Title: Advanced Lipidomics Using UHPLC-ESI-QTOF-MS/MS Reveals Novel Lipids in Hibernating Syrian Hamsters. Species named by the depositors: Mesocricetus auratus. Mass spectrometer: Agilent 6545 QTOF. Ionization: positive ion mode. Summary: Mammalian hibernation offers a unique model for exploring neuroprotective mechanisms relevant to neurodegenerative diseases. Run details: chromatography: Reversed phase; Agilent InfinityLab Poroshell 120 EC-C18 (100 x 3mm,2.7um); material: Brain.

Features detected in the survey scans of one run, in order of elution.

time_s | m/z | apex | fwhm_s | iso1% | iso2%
109 | 400.304 | 5.9e2 | 10 | - | -
109 | 696.443 | 8.6e2 | 4 | 35 | -
109 | 710.424 | 5.8e2 | 4 | - | -
110 | 441.333 | 9.5e2 | 8 | - | -
110 | 722.459 | 7.9e2 | 4 | - | -
110 | 186.912 | 7.5e2 | 27 | - | -
110 | 618.337 | 1.2e3 | 4 | 41 | -
110 | 654.407 | 8.0e2 | 4 | 52 | -
110 | 325.236 | 7.7e2 | 17 | - | -
110 | 474.356 | 4.6e2 | 5 | - | -
110 | 692.412 | 6.9e2 | 6 | - | -
110 | 356.283 | 5.6e2 | 4 | - | -
110 | 184.170 | 5.0e2 | 7 | - | -
110 | 771.393 | 4.4e2 | 3 | - | -
111 | 342.300 | 7.2e2 | 9 | - | -
111 | 401.302 | 6.4e2 | 10 | - | -
111 | 178.123 | 5.7e2 | 45 | - | -
111 | 443.347 | 4.5e2 | 23 | - | -
112 | 509.394 | 1.5e3 | 4 | 38 | -
112 | 708.444 | 6.8e2 | 4 | 65 | -
112 | 637.385 | 6.5e2 | 5 | - | -
112 | 450.357 | 5.8e2 | 4 | - | -
112 | 468.371 | 1.5e3 | 4 | 46 | -
112 | 416.329 | 4.5e2 | 2 | - | -
112 | 451.344 | 4.8e2 | 3 | - | -
113 | 517.399 | 1.6e3 | 4 | - | -
113 | 442.337 | 1.0e3 | 23 | - | -
113 | 495.309 | 5.9e2 | 4 | - | -
113 | 357.308 | 6.3e2 | 2 | - | -
113 | 176.139 | 5.3e2 | 28 | - | -
113 | 379.282 | 5.1e2 | 9 | - | -
113 | 654.337 | 4.5e2 | 3 | - | -
113 | 288.290 | 1.7e3 | 4 | - | -
113 | 387.322 | 1.0e3 | 7 | - | -
113 | 518.402 | 9.1e2 | 4 | - | -
113 | 669.427 | 7.4e2 | 4 | - | -
113 | 383.290 | 6.5e2 | 16 | - | -
114 | 511.396 | 6.7e2 | 20 | - | -
114 | 710.457 | 5.2e2 | 7 | - | -
114 | 316.234 | 4.9e2 | 27 | - | -
